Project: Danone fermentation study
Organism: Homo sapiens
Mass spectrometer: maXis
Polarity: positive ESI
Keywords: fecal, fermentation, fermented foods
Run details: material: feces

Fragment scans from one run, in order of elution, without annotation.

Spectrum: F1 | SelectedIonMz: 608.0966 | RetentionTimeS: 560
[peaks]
- [606.4542,76]
- [605.4515,100]
- [605.4040,50]
- [496.3412,64]
- [438.7903,45]
- [336.9268,39]
- [247.8274,68]
- [226.9504,55]
- [186.1242,68]
- [175.1331,37]
$$$$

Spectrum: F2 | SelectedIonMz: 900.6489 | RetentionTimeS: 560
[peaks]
- [900.6436,100]
- [899.1330,33]
- [898.6562,26]
- [873.0663,32]
- [872.5768,50]
- [737.5016,29]
- [679.4619,29]
- [563.3783,28]
- [505.3257,49]
- [226.9520,54]
$$$$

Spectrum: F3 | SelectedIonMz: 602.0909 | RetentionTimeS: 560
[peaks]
- [600.4049,24]
- [599.7239,64]
- [599.3986,41]
- [467.3193,26]
- [317.8954,28]
- [267.1743,22]
- [244.1684,33]
- [226.9540,100]
- [209.0476,20]
- [184.8865,28]
$$$$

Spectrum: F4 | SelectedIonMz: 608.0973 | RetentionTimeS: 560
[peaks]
- [605.4339,100]
- [605.2135,57]
- [604.4207,43]
- [601.5305,39]
- [563.3766,39]
- [447.3031,39]
- [331.2069,43]
- [305.8667,38]
- [244.1651,47]
- [99.0815,42]
$$$$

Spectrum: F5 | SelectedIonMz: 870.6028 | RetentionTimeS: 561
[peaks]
- [870.6038,100]
- [851.0859,26]
- [850.5743,42]
- [850.0779,93]
- [849.5751,62]
- [826.5764,19]
- [821.0499,21]
- [362.9271,19]
- [226.9501,57]
- [87.0447,28]
$$$$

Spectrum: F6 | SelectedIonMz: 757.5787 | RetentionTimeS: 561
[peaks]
- [757.5806,100]
- [738.5925,6]
- [679.4684,8]
- [583.3852,9]
- [526.3496,7]
- [525.3432,8]
- [496.3212,8]
- [467.8038,11]
- [467.3134,12]
- [305.8694,14]
$$$$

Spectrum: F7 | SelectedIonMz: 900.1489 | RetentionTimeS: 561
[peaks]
- [900.1501,100]
- [896.6257,27]
- [873.0943,24]
- [872.5856,29]
- [841.9129,26]
- [679.4590,28]
- [447.2902,24]
- [362.9264,30]
- [226.9514,44]
- [158.9648,32]
$$$$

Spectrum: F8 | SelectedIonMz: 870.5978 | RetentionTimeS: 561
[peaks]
- [870.6031,100]
- [868.6237,15]
- [850.5845,25]
- [850.0720,70]
- [849.5753,87]
- [821.0493,18]
- [566.8858,19]
- [430.9095,24]
- [226.9495,42]
- [87.0442,50]
$$$$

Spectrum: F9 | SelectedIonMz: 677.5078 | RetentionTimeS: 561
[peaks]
- [677.5145,100]
- [675.5087,12]
- [675.4476,27]
- [674.4940,8]
- [659.5036,8]
- [631.3936,8]
- [366.1357,21]
- [365.1340,71]
- [338.1114,9]
- [337.1071,27]
$$$$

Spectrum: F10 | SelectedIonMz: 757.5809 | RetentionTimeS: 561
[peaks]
- [757.5828,100]
- [754.5268,9]
- [583.4019,9]
- [576.5307,8]
- [525.3484,12]
- [496.3325,14]
- [447.2891,7]
- [267.1747,16]
- [262.2491,9]
- [87.0441,8]
$$$$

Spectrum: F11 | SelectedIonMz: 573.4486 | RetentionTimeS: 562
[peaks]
- [573.4453,100]
- [571.4598,15]
- [389.2371,8]
- [352.8956,10]
- [337.0992,9]
- [262.1473,9]
- [261.1458,44]
- [226.9544,9]
- [200.9476,10]
- [95.0897,9]
$$$$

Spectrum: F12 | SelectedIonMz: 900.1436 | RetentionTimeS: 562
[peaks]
- [900.1415,64]
- [897.6799,33]
- [872.5717,34]
- [841.9071,40]
- [841.5773,54]
- [587.5499,27]
- [563.3712,29]
- [505.3249,43]
- [226.9522,100]
- [158.9613,30]
$$$$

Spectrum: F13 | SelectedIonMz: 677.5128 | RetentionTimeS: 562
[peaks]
- [677.5125,100]
- [675.5066,13]
- [675.4579,14]
- [674.4942,6]
- [631.3873,7]
- [366.1395,21]
- [365.1366,73]
- [338.1091,7]
- [337.1043,51]
- [226.9559,12]
$$$$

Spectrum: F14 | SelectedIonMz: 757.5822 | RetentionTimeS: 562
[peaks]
- [757.5784,100]
- [755.0166,8]
- [576.5320,9]
- [496.8312,8]
- [409.7621,8]
- [325.2199,9]
- [267.1771,9]
- [226.9537,16]
- [175.1312,9]
- [99.0841,10]
$$$$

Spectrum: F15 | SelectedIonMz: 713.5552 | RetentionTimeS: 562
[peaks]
- [713.5554,100]
- [711.8664,8]
- [711.4360,7]
- [710.5836,5]
- [710.1524,9]
- [647.2427,6]
- [633.4288,6]
- [578.5178,6]
- [226.9498,8]
- [164.9205,9]
$$$$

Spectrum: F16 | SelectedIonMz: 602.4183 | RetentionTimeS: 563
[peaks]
- [600.0604,47]
- [599.4595,47]
- [599.4066,86]
- [380.2542,47]
- [343.2213,69]
- [247.8285,75]
- [226.9504,100]
- [158.9632,72]
- [117.0906,60]
- [81.0344,52]
$$$$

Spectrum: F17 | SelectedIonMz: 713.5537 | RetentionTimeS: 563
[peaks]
- [713.5550,100]
- [711.5415,4]
- [710.5833,5]
- [710.4694,13]
- [710.1602,3]
- [709.5421,3]
- [628.0869,3]
- [621.7435,3]
- [380.9095,3]
- [184.8896,6]
$$$$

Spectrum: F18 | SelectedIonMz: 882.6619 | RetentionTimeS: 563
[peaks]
- [882.6673,100]
- [881.0735,4]
- [880.9495,35]
- [880.6121,42]
- [880.2748,28]
- [879.6235,5]
- [878.6071,6]
- [835.5768,3]
- [640.4410,4]
- [226.9481,12]
$$$$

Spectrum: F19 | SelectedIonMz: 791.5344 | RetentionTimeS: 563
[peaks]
- [791.5355,100]
- [789.5607,16]
- [769.0183,9]
- [768.5317,9]
- [765.1942,12]
- [764.8647,34]
- [747.4918,9]
- [226.9475,9]
- [216.9259,9]
- [158.9647,10]
$$$$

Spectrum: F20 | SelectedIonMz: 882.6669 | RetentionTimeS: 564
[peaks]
- [882.6649,100]
- [880.9493,24]
- [880.6144,29]
- [880.2755,19]
- [880.0256,2]
- [879.6360,4]
- [879.5694,6]
- [879.0983,2]
- [233.1758,3]
- [226.9536,6]
$$$$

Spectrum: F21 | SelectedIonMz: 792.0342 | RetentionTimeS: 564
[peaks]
- [792.0401,100]
- [789.5610,17]
- [788.5544,10]
- [769.5527,6]
- [769.0671,9]
- [769.0348,10]
- [768.5211,12]
- [765.1949,14]
- [747.4694,9]
- [226.9499,12]
$$$$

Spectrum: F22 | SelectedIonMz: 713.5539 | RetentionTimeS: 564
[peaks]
- [713.5593,100]
- [711.5619,7]
- [711.5257,10]
- [711.4424,7]
- [710.5505,6]
- [710.4896,6]
- [709.7725,6]
- [478.7441,4]
- [338.1058,4]
- [216.9259,8]
$$$$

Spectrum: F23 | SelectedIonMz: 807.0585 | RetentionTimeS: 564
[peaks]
- [807.0571,100]
- [805.5540,35]
- [804.5732,16]
- [803.5902,21]
- [802.6168,7]
- [764.5269,17]
- [362.9280,6]
- [257.1296,7]
- [226.9481,33]
- [158.9659,10]
$$$$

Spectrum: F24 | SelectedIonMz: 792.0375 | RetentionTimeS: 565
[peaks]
- [792.0352,100]
- [789.5597,17]
- [789.0477,9]
- [788.5575,7]
- [769.0338,7]
- [768.5402,7]
- [765.1886,6]
- [226.9498,9]
- [158.9626,6]
- [117.0911,6]
$$$$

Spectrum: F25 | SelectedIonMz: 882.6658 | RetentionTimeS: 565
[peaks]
- [882.6685,100]
- [880.9581,26]
- [880.7264,6]
- [880.6125,45]
- [880.2803,31]
- [879.6203,6]
- [864.6499,3]
- [860.5751,3]
- [645.4765,4]
- [226.9481,9]
$$$$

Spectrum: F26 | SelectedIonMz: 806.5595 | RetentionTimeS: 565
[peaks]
- [806.5612,100]
- [804.6064,6]
- [804.5504,6]
- [804.0954,7]
- [803.6021,16]
- [802.6092,31]
- [802.5383,5]
- [785.5359,7]
- [226.9521,25]
- [158.9576,7]
$$$$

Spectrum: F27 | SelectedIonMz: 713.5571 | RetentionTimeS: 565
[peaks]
- [713.5512,100]
- [711.5778,5]
- [711.4899,4]
- [711.1589,4]
- [710.4569,3]
- [692.4774,3]
- [493.3181,3]
- [365.1376,3]
- [226.9582,3]
- [208.9430,3]
$$$$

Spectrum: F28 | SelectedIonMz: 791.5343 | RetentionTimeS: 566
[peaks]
- [791.5364,100]
- [789.5709,7]
- [789.5030,6]
- [789.0628,5]
- [788.5278,5]
- [787.5490,5]
- [768.5374,5]
- [765.1951,17]
- [764.8595,9]
- [764.5270,5]
$$$$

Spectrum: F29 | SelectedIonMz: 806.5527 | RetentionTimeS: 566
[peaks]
- [806.5547,100]
- [804.6083,5]
- [804.5701,8]
- [803.6169,11]
- [803.5510,10]
- [802.8778,7]
- [802.6086,16]
- [783.5343,7]
- [498.8974,7]
- [226.9523,20]
$$$$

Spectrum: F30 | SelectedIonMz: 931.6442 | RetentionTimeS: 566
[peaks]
- [931.6415,100]
- [929.6628,16]
- [927.7012,6]
- [903.1370,9]
- [903.1067,6]
- [902.6058,13]
- [902.1317,6]
- [901.6025,10]
- [226.9502,16]
- [158.9644,7]
$$$$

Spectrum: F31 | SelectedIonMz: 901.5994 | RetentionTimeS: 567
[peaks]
- [901.5995,100]
- [899.6270,9]
- [899.5905,6]
- [899.1257,9]
- [879.6064,5]
- [879.0961,8]
- [878.5974,7]
- [842.2459,5]
- [430.9108,6]
- [226.9506,7]
$$$$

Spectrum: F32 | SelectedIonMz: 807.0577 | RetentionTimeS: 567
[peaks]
- [807.0557,100]
- [805.5312,18]
- [804.5855,7]
- [803.8923,5]
- [803.6074,8]
- [783.5325,7]
- [783.2067,11]
- [782.8625,5]
- [226.9502,10]
- [158.9618,4]
$$$$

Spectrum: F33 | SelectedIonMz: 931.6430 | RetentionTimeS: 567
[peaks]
- [931.6453,100]
- [929.6647,9]
- [929.5831,3]
- [928.6686,4]
- [921.6774,3]
- [903.1246,4]
- [902.6206,4]
- [902.1014,9]
- [901.5947,12]
- [226.9494,5]
$$$$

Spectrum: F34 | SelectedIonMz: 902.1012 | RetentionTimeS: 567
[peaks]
- [902.1013,100]
- [900.1314,7]
- [899.6167,11]
- [899.1219,9]
- [879.6013,4]
- [879.1038,4]
- [878.6017,5]
- [872.5757,3]
- [226.9514,6]
- [87.0452,4]
$$$$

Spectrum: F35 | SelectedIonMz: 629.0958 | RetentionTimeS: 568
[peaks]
- [629.0952,100]
- [627.4802,3]
- [627.4413,5]
- [626.4970,3]
- [625.4965,6]
- [625.3978,3]
- [609.4243,6]
- [226.9500,8]
- [158.9643,7]
- [90.9758,3]
$$$$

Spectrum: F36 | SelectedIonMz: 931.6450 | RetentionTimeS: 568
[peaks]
- [931.6429,100]
- [929.6740,8]
- [928.6673,3]
- [903.1049,5]
- [902.6057,9]
- [902.1067,13]
- [901.5988,10]
- [352.8989,3]
- [320.8603,3]
- [226.9509,12]
$$$$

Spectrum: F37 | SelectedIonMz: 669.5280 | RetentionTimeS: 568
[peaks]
- [669.5265,100]
- [667.5042,8]
- [667.0936,9]
- [666.9793,9]
- [666.7628,14]
- [666.7050,9]
- [666.4540,16]
- [666.2051,23]
- [226.9498,37]
- [158.9638,17]
$$$$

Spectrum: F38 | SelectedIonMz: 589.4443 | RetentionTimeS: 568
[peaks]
- [589.4452,100]
- [587.5504,63]
- [587.4767,13]
- [587.4184,10]
- [574.7134,4]
- [573.3162,4]
- [365.1539,5]
- [226.9519,19]
- [216.9240,8]
- [82.9467,5]
$$$$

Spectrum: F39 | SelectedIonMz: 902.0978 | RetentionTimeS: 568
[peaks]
- [902.1006,100]
- [900.1191,4]
- [899.6248,11]
- [899.2799,3]
- [899.1182,10]
- [879.5974,4]
- [879.1023,6]
- [878.5945,7]
- [589.4429,3]
- [226.9488,4]
$$$$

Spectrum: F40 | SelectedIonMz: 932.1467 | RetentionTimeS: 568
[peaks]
- [932.1443,100]
- [930.6321,18]
- [929.6683,3]
- [929.1681,3]
- [903.1102,3]
- [902.6011,4]
- [902.0993,10]
- [901.5891,12]
- [226.9487,3]
- [158.9642,5]
$$$$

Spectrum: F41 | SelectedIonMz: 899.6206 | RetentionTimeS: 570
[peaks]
- [899.6138,69]
- [897.6464,14]
- [880.6124,27]
- [879.5988,44]
- [879.0983,100]
- [878.5908,85]
- [849.5853,20]
- [841.5656,13]
- [226.9530,15]
- [87.0440,28]
$$$$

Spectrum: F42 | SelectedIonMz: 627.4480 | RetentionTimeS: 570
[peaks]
- [627.4409,16]
- [625.4968,100]
- [625.4162,20]
- [625.3161,27]
- [624.6306,13]
- [343.2204,22]
- [248.1672,13]
- [226.9510,31]
- [158.9673,12]
- [117.0922,18]
$$$$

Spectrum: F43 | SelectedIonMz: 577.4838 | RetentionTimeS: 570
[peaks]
- [577.4793,92]
- [575.4637,100]
- [575.4051,31]
- [574.4158,8]
- [372.9626,9]
- [319.2223,16]
- [282.2865,9]
- [226.9508,10]
- [216.9191,9]
- [164.9284,12]
$$$$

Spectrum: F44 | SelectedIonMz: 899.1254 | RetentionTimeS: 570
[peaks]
- [899.1215,60]
- [895.6158,18]
- [880.0974,19]
- [879.6077,43]
- [879.0948,100]
- [878.5934,86]
- [849.5740,19]
- [841.9261,15]
- [226.9525,31]
- [87.0433,50]
$$$$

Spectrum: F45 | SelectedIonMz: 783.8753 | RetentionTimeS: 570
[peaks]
- [783.8697,100]
- [781.6306,22]
- [781.5308,19]
- [781.1937,14]
- [779.5194,12]
- [765.5109,12]
- [764.8517,19]
- [764.5212,15]
- [764.1936,28]
- [763.5170,11]
$$$$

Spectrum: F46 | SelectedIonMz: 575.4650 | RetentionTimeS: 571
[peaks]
- [575.4634,100]
- [573.4517,12]
- [573.3602,12]
- [572.4869,4]
- [337.1018,5]
- [336.9306,9]
- [320.2285,4]
- [319.2239,24]
- [226.9524,5]
- [181.9623,4]
$$$$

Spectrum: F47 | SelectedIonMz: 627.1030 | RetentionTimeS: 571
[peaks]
- [625.5002,100]
- [505.3323,12]
- [420.8888,12]
- [343.2208,14]
- [286.8588,10]
- [247.8272,14]
- [226.9556,18]
- [175.1317,10]
- [117.0936,10]
- [81.0315,12]
$$$$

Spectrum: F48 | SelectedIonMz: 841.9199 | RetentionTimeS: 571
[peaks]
- [841.9153,100]
- [840.2695,11]
- [839.9319,5]
- [839.5679,5]
- [820.5718,4]
- [680.6232,19]
- [662.6006,4]
- [298.1815,3]
- [226.9512,10]
- [158.9628,4]
$$$$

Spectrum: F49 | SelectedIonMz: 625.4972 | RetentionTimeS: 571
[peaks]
- [625.5032,100]
- [621.4116,9]
- [315.1579,8]
- [247.8293,11]
- [226.9510,18]
- [215.1479,10]
- [158.9624,9]
- [157.1038,9]
- [117.0911,8]
- [81.0329,12]
$$$$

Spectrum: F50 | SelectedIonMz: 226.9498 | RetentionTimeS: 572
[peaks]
- [158.9649,42]
- [90.9768,100]
$$$$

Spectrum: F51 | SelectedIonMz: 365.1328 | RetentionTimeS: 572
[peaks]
- [365.1355,100]
- [363.2458,2]
- [243.0977,1]
- [227.9614,1]
- [226.9484,7]
- [184.8880,3]
- [158.9636,6]
- [129.9880,2]
- [111.1415,1]
- [90.9764,13]
$$$$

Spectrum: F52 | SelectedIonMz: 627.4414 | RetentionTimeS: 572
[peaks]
- [625.4985,100]
- [621.4351,7]
- [505.3398,7]
- [343.2221,7]
- [317.1703,15]
- [273.1831,8]
- [247.8302,6]
- [226.9524,20]
- [186.1223,7]
- [81.0273,7]
$$$$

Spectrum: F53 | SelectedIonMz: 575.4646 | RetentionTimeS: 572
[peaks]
- [575.4611,100]
- [573.5251,11]
- [573.4405,21]
- [573.4095,24]
- [573.3573,15]
- [319.2214,16]
- [226.9652,12]
- [226.9552,10]
- [164.9184,15]
- [87.0437,10]
$$$$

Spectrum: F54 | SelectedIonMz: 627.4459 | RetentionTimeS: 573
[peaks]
- [627.4501,20]
- [625.5002,100]
- [624.4338,12]
- [563.3668,12]
- [325.2152,11]
- [317.1727,23]
- [305.8749,13]
- [286.8579,11]
- [226.9518,30]
- [158.9646,10]
$$$$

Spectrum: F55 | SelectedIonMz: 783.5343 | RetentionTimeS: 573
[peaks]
- [783.5308,100]
- [781.5369,22]
- [780.5798,8]
- [780.5066,10]
- [779.5048,7]
- [764.8693,7]
- [764.5250,11]
- [764.1985,15]
- [226.9459,9]
- [87.0455,9]
$$$$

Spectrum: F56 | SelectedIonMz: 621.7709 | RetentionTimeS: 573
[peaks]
- [619.7540,19]
- [619.5037,19]
- [619.4345,45]
- [619.3668,100]
- [619.0814,62]
- [618.7472,51]
- [409.2676,23]
- [371.2427,21]
- [244.1657,22]
- [99.0788,18]
$$$$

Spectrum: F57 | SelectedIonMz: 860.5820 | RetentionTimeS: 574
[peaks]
- [860.5854,8]
- [858.6294,11]
- [857.6348,12]
- [841.9158,15]
- [841.5936,8]
- [794.6074,11]
- [793.5992,31]
- [792.5947,100]
- [226.9484,10]
- [216.9225,12]
$$$$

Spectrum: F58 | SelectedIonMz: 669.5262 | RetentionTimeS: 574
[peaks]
- [669.5250,100]
- [667.4484,14]
- [667.1060,9]
- [666.4612,15]
- [666.2091,9]
- [665.9420,11]
- [599.4582,24]
- [362.9254,10]
- [343.2203,11]
- [226.9497,14]
$$$$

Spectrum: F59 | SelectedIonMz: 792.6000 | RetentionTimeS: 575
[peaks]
- [792.5990,100]
- [790.5717,12]
- [789.9276,5]
- [789.5494,21]
- [788.5651,6]
- [485.2856,8]
- [298.2550,6]
- [226.9525,12]
- [216.9228,8]
- [101.0698,7]
$$$$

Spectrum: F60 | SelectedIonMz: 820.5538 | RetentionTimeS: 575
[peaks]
- [820.5573,100]
- [818.5961,12]
- [818.0804,8]
- [817.5657,11]
- [816.6069,7]
- [816.5576,5]
- [816.0798,5]
- [798.0530,7]
- [797.5382,8]
- [226.9509,9]
$$$$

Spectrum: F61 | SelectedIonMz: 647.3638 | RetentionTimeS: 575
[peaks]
- [647.3678,66]
- [645.4717,34]
- [644.4775,18]
- [643.7540,8]
- [629.4408,9]
- [629.1029,8]
- [628.7665,26]
- [338.1147,8]
- [337.1048,100]
- [226.9510,11]
$$$$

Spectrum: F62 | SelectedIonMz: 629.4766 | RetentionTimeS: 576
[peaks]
- [627.5105,24]
- [627.4576,18]
- [626.5065,53]
- [626.4089,15]
- [325.2205,16]
- [318.1753,41]
- [317.1726,100]
- [255.1539,12]
- [226.9531,15]
- [90.9778,14]
$$$$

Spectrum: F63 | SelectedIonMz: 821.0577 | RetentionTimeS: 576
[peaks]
- [821.0587,100]
- [819.1746,4]
- [818.5795,5]
- [817.6260,5]
- [817.5348,4]
- [798.5563,5]
- [798.0503,6]
- [768.5189,4]
- [764.5251,6]
- [226.9470,4]
$$$$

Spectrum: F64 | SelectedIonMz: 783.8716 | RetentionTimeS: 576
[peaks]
- [783.8737,100]
- [782.2287,7]
- [781.8737,15]
- [781.6190,8]
- [781.5275,9]
- [781.1988,12]
- [764.5362,7]
- [764.2023,7]
- [226.9511,7]
- [200.1293,8]
$$$$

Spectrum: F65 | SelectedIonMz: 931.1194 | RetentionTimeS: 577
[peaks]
- [931.1183,100]
- [929.1583,12]
- [928.6544,7]
- [928.1381,8]
- [908.6110,5]
- [908.1188,11]
- [907.6129,10]
- [793.6086,4]
- [792.5884,6]
- [679.4607,4]
$$$$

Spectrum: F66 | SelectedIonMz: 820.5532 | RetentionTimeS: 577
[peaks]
- [820.5527,100]
- [818.5760,12]
- [818.0918,5]
- [817.6332,5]
- [817.5733,7]
- [816.6301,7]
- [798.0475,7]
- [797.5498,13]
- [765.1892,6]
- [226.9482,7]
$$$$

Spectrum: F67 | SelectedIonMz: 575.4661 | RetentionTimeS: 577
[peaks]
- [575.4646,100]
- [573.4378,25]
- [573.3649,20]
- [527.3546,5]
- [337.1052,11]
- [336.9245,6]
- [320.2235,8]
- [319.2246,20]
- [200.9513,7]
- [90.9764,7]
$$$$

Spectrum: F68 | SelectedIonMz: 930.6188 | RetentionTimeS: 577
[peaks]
- [930.6214,100]
- [928.6533,10]
- [928.1375,4]
- [927.6432,3]
- [908.6062,4]
- [908.1180,5]
- [907.6126,10]
- [793.6062,4]
- [792.5958,10]
- [226.9511,3]
$$$$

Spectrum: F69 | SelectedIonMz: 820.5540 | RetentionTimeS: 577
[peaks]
- [820.5519,100]
- [818.5931,9]
- [818.0703,6]
- [817.6116,6]
- [817.5472,4]
- [816.5584,8]
- [798.5614,4]
- [798.0588,10]
- [797.5356,6]
- [158.9630,4]
$$$$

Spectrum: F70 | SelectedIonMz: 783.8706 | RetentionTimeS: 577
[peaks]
- [783.8724,100]
- [782.2299,4]
- [781.8828,7]
- [781.6198,4]
- [781.5298,4]
- [780.5287,4]
- [764.1971,7]
- [371.2463,3]
- [226.9539,5]
- [87.0450,4]
$$$$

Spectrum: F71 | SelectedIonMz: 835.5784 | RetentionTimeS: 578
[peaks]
- [835.5797,100]
- [833.6074,15]
- [583.8906,7]
- [525.3571,10]
- [496.3286,7]
- [467.3155,7]
- [430.9135,7]
- [362.9261,11]
- [226.9486,42]
- [158.9611,8]
$$$$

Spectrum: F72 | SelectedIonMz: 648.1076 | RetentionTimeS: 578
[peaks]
- [648.1044,82]
- [646.4394,23]
- [645.4633,22]
- [629.4291,10]
- [629.0938,14]
- [628.7585,17]
- [628.4175,8]
- [338.1177,6]
- [337.1062,100]
- [158.9654,6]
$$$$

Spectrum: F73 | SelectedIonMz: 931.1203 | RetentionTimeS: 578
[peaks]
- [931.1213,100]
- [929.1537,8]
- [928.6432,9]
- [928.1439,10]
- [909.1273,3]
- [908.6161,4]
- [908.1235,7]
- [907.6174,7]
- [793.6010,10]
- [792.5927,18]
$$$$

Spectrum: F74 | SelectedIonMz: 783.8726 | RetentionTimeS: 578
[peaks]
- [783.8751,100]
- [782.2141,7]
- [782.0425,3]
- [781.8766,11]
- [781.5488,6]
- [781.2042,8]
- [780.5054,7]
- [765.1949,4]
- [501.2828,4]
- [226.9523,4]
$$$$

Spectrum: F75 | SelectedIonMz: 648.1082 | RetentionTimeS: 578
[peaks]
- [648.1089,100]
- [646.4378,14]
- [645.4551,17]
- [629.0892,18]
- [628.7615,13]
- [628.4128,7]
- [338.1081,12]
- [337.1082,64]
- [243.9387,8]
- [226.9491,10]
$$$$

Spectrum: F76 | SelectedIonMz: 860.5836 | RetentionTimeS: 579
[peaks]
- [860.5790,7]
- [857.5806,5]
- [842.2459,6]
- [841.9176,10]
- [814.5847,4]
- [795.6120,7]
- [794.6115,13]
- [793.6023,46]
- [792.5962,100]
- [226.9530,4]
$$$$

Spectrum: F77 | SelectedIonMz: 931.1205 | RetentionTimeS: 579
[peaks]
- [931.1212,100]
- [929.1509,5]
- [928.6454,7]
- [928.1437,6]
- [908.6161,4]
- [908.1198,8]
- [907.6180,6]
- [878.6083,3]
- [793.6017,8]
- [792.5969,16]
$$$$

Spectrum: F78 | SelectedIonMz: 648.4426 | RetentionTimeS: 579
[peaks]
- [648.4427,100]
- [646.9302,8]
- [646.4260,10]
- [645.4702,4]
- [629.4337,4]
- [628.7614,10]
- [628.0818,3]
- [338.1080,8]
- [337.1035,33]
- [226.9482,5]
$$$$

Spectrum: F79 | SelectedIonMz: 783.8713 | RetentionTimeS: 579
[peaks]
- [783.8723,100]
- [781.8821,5]
- [781.5461,5]
- [764.5295,3]
- [764.1939,3]
- [762.5167,5]
- [226.9530,6]
- [200.1212,3]
- [186.1264,4]
- [158.9672,3]
$$$$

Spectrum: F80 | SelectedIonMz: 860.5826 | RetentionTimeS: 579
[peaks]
- [860.5922,16]
- [858.6553,6]
- [858.6009,8]
- [842.2430,14]
- [841.9188,23]
- [841.5779,6]
- [794.5997,14]
- [793.6015,38]
- [792.5961,100]
- [226.9502,17]
$$$$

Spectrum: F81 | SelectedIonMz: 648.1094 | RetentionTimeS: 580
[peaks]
- [648.1083,100]
- [646.4333,8]
- [645.4514,6]
- [629.1044,3]
- [628.7579,4]
- [628.0730,2]
- [338.1116,3]
- [337.1032,27]
- [226.9513,5]
- [215.1450,3]
$$$$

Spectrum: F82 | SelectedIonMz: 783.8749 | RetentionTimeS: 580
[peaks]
- [783.8722,100]
- [782.2220,9]
- [781.8712,4]
- [781.6082,5]
- [780.5086,4]
- [764.1938,3]
- [762.5200,3]
- [267.1712,3]
- [200.1223,3]
- [117.0929,3]
$$$$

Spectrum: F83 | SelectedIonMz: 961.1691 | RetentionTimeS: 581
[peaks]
- [961.1661,100]
- [959.6628,34]
- [958.6998,5]
- [957.6617,5]
- [956.9785,4]
- [932.1309,8]
- [931.6395,11]
- [931.1212,17]
- [930.6221,20]
- [226.9509,11]
$$$$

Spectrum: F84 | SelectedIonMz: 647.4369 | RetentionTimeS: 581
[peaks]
- [647.4349,100]
- [645.4736,10]
- [644.4587,9]
- [629.0956,9]
- [628.7694,7]
- [628.0897,15]
- [621.4167,7]
- [338.1077,11]
- [337.1067,56]
- [267.1735,11]
$$$$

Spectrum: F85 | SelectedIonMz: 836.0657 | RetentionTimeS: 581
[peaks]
- [836.0771,100]
- [833.5990,12]
- [795.5413,13]
- [783.8777,11]
- [699.4899,25]
- [496.3324,10]
- [430.9106,20]
- [409.7687,11]
- [409.2719,13]
- [226.9510,48]
$$$$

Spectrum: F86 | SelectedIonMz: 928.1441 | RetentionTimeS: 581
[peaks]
- [928.1502,63]
- [924.1365,20]
- [909.1295,19]
- [908.6246,70]
- [908.1138,68]
- [907.6166,100]
- [879.1080,15]
- [878.5881,20]
- [792.5992,22]
- [87.0434,20]
$$$$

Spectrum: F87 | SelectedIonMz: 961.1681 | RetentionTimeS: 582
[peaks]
- [961.1703,100]
- [959.6589,24]
- [959.1837,5]
- [958.7021,9]
- [958.1943,4]
- [932.1411,5]
- [931.6404,5]
- [931.1246,21]
- [930.6150,15]
- [158.9629,4]
$$$$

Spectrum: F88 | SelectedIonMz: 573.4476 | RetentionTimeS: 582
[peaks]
- [573.4503,92]
- [571.5102,11]
- [571.0518,13]
- [570.3621,10]
- [282.2333,9]
- [261.1497,13]
- [234.1174,14]
- [233.1136,100]
- [200.9475,10]
- [107.9692,13]
$$$$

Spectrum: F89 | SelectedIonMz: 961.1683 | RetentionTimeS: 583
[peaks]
- [961.1700,100]
- [959.6532,21]
- [959.1808,4]
- [958.6768,5]
- [958.1886,4]
- [957.6799,5]
- [931.1242,7]
- [930.6206,8]
- [505.3362,3]
- [226.9501,4]
$$$$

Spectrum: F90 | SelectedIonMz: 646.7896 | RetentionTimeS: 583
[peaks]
- [644.4861,22]
- [628.7554,18]
- [613.4193,18]
- [387.2353,14]
- [362.9275,14]
- [337.1024,100]
- [305.8776,14]
- [226.9518,15]
- [215.1617,19]
- [158.9632,20]
$$$$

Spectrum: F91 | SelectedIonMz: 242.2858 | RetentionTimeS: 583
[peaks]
- [242.2825,100]
- [215.0800,3]
- [196.0843,3]
- [176.0366,4]
- [169.1782,6]
- [127.1510,4]
- [106.9514,4]
- [95.0823,3]
- [90.9773,4]
- [85.1027,4]
$$$$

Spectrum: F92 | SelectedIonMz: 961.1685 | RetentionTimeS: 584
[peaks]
- [961.1696,100]
- [959.6518,11]
- [959.2090,3]
- [958.1840,4]
- [957.6662,2]
- [957.1675,2]
- [931.6298,4]
- [931.1130,5]
- [930.6143,4]
- [226.9497,6]
$$$$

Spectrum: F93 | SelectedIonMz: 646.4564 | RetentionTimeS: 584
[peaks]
- [644.4438,34]
- [643.4573,73]
- [640.7763,36]
- [563.3791,34]
- [505.3370,28]
- [447.2834,48]
- [409.2641,41]
- [337.1057,100]
- [90.9796,29]
- [87.0452,40]
$$$$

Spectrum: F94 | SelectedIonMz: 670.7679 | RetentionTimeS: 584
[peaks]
- [667.5532,10]
- [649.1129,39]
- [648.7782,45]
- [648.4388,100]
- [648.1046,60]
- [647.7760,16]
- [362.9221,12]
- [226.9582,17]
- [158.9670,12]
- [90.9750,11]
$$$$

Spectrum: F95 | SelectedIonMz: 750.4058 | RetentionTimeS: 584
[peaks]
- [747.4779,15]
- [712.3702,17]
- [711.3878,33]
- [710.3863,49]
- [709.3833,100]
- [703.5247,26]
- [695.3414,10]
- [693.3462,15]
- [337.1034,33]
- [226.9520,10]
$$$$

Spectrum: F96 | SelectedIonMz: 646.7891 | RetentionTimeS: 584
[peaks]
- [646.7835,20]
- [611.3929,15]
- [505.3361,20]
- [496.3307,18]
- [380.2472,18]
- [337.1064,100]
- [247.8292,17]
- [244.1625,17]
- [186.1221,23]
- [117.0893,42]
$$$$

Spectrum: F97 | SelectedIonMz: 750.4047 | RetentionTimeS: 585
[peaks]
- [748.4956,7]
- [712.3870,13]
- [711.3810,49]
- [710.3823,33]
- [709.3808,100]
- [704.5274,8]
- [703.5257,9]
- [693.3544,20]
- [487.1879,7]
- [337.1034,19]
$$$$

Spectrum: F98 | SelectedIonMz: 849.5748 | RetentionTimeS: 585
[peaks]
- [849.5762,100]
- [847.6103,10]
- [846.9161,8]
- [845.5978,7]
- [827.5687,10]
- [826.5767,8]
- [805.5332,11]
- [681.5474,8]
- [533.4952,8]
- [226.9539,11]
$$$$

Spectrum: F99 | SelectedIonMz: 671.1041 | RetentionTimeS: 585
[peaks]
- [669.5273,17]
- [669.4290,59]
- [649.4400,12]
- [649.1047,18]
- [648.7798,50]
- [648.4405,75]
- [648.1101,100]
- [647.7711,15]
- [603.5344,9]
- [226.9510,21]
$$$$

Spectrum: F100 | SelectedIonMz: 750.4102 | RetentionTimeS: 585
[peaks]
- [748.5302,5]
- [748.4960,5]
- [713.3806,4]
- [712.3817,15]
- [711.3795,29]
- [710.3856,37]
- [709.3798,100]
- [695.3510,5]
- [693.3480,11]
- [226.9537,10]
$$$$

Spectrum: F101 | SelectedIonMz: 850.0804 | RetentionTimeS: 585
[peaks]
- [850.0805,100]
- [847.6801,8]
- [847.6162,8]
- [847.2504,9]
- [827.5895,8]
- [827.0746,16]
- [826.5930,11]
- [337.1058,14]
- [226.9567,17]
- [157.1217,14]
$$$$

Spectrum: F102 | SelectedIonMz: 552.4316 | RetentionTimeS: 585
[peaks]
- [550.6264,100]
- [550.5451,6]
- [461.3708,7]
- [460.3666,11]
- [298.3455,10]
- [186.1298,6]
- [185.1309,7]
- [171.1196,7]
- [162.0050,6]
- [119.0862,10]
$$$$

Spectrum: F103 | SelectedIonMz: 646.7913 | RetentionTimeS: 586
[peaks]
- [643.4878,43]
- [641.1605,25]
- [563.3774,33]
- [505.3313,38]
- [447.2928,29]
- [337.1042,100]
- [215.1471,33]
- [186.1253,35]
- [157.1045,28]
- [117.0921,42]
$$$$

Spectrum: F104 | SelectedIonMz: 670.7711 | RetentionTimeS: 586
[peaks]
- [667.4411,27]
- [667.1943,13]
- [649.1165,34]
- [648.7817,98]
- [648.4484,100]
- [648.1067,91]
- [603.5162,14]
- [602.5249,26]
- [362.9289,13]
- [226.9493,35]
$$$$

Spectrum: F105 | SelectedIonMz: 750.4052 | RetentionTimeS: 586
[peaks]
- [748.4803,5]
- [747.5436,9]
- [747.4871,10]
- [712.3873,16]
- [711.3797,56]
- [710.3829,34]
- [709.3805,100]
- [695.3392,4]
- [693.3434,10]
- [315.0457,4]
$$$$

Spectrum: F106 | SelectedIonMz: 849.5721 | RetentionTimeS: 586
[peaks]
- [849.5751,100]
- [847.5901,9]
- [846.9072,6]
- [846.5924,6]
- [845.6530,7]
- [845.6118,10]
- [845.5637,6]
- [826.5779,11]
- [797.5497,4]
- [226.9511,14]
$$$$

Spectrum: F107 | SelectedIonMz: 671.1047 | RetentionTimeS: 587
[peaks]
- [669.4342,36]
- [667.4503,11]
- [649.1061,19]
- [648.7801,42]
- [648.7094,9]
- [648.4429,100]
- [648.1090,49]
- [647.7644,8]
- [647.4427,11]
- [226.9526,20]
$$$$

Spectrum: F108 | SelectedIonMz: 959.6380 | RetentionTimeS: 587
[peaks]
- [959.6389,100]
- [957.9993,6]
- [957.6591,13]
- [957.1597,15]
- [937.6362,7]
- [937.1461,6]
- [936.6351,6]
- [931.1137,4]
- [621.4147,7]
- [226.9510,10]
$$$$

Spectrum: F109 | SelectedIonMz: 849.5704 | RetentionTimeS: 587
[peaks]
- [849.5735,100]
- [847.5863,20]
- [847.2428,12]
- [847.0893,11]
- [846.5701,8]
- [845.5933,10]
- [827.0645,17]
- [826.5772,8]
- [226.9489,25]
- [158.9609,8]
$$$$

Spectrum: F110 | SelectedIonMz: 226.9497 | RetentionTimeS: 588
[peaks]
- [158.9632,34]
- [90.9762,100]
$$$$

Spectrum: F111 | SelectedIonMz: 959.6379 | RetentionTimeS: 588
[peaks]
- [959.6376,100]
- [957.6656,6]
- [957.1555,6]
- [937.6360,7]
- [937.1352,12]
- [936.6382,10]
- [930.6176,2]
- [908.1317,3]
- [226.9490,5]
- [87.0438,6]
$$$$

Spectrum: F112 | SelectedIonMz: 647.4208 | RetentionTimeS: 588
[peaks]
- [647.4267,100]
- [645.7588,6]
- [645.4649,9]
- [487.3321,5]
- [447.2834,6]
- [342.2212,5]
- [337.1015,37]
- [325.2219,8]
- [267.1745,5]
- [87.0429,10]
$$$$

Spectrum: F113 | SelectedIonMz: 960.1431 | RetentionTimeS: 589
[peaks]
- [960.1433,100]
- [958.1674,9]
- [957.9943,2]
- [957.6717,7]
- [957.6078,2]
- [957.1644,7]
- [937.6423,3]
- [937.1401,4]
- [936.6407,7]
- [226.9522,6]
$$$$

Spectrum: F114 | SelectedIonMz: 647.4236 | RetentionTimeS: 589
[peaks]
- [647.4250,100]
- [645.5020,8]
- [645.4642,6]
- [447.2921,7]
- [429.2841,6]
- [409.2648,6]
- [337.1046,45]
- [317.1735,7]
- [286.8570,7]
- [81.0312,6]
$$$$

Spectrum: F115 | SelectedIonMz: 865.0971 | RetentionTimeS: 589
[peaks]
- [865.0969,100]
- [863.5750,21]
- [861.5884,12]
- [861.2619,32]
- [860.9189,32]
- [842.2591,42]
- [841.9112,57]
- [841.5889,22]
- [430.9119,12]
- [226.9513,40]
$$$$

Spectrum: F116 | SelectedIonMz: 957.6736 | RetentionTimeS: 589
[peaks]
- [957.6646,99]
- [953.6651,22]
- [938.6602,30]
- [938.3145,24]
- [938.1312,23]
- [937.6309,42]
- [937.1458,100]
- [936.6438,88]
- [226.9506,60]
- [87.0453,41]
$$$$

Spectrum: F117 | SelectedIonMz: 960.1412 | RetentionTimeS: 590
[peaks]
- [960.1428,100]
- [958.1761,8]
- [957.6669,7]
- [957.1574,9]
- [937.6372,5]
- [937.1409,9]
- [936.6337,9]
- [930.6192,2]
- [737.5080,2]
- [226.9520,3]
$$$$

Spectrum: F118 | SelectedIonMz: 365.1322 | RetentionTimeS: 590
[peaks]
- [365.1373,100]
- [363.2430,3]
- [362.2380,2]
- [314.9970,1]
- [243.0995,2]
- [226.9523,12]
- [226.9110,1]
- [163.0009,1]
- [158.9649,10]
- [90.9774,10]
$$$$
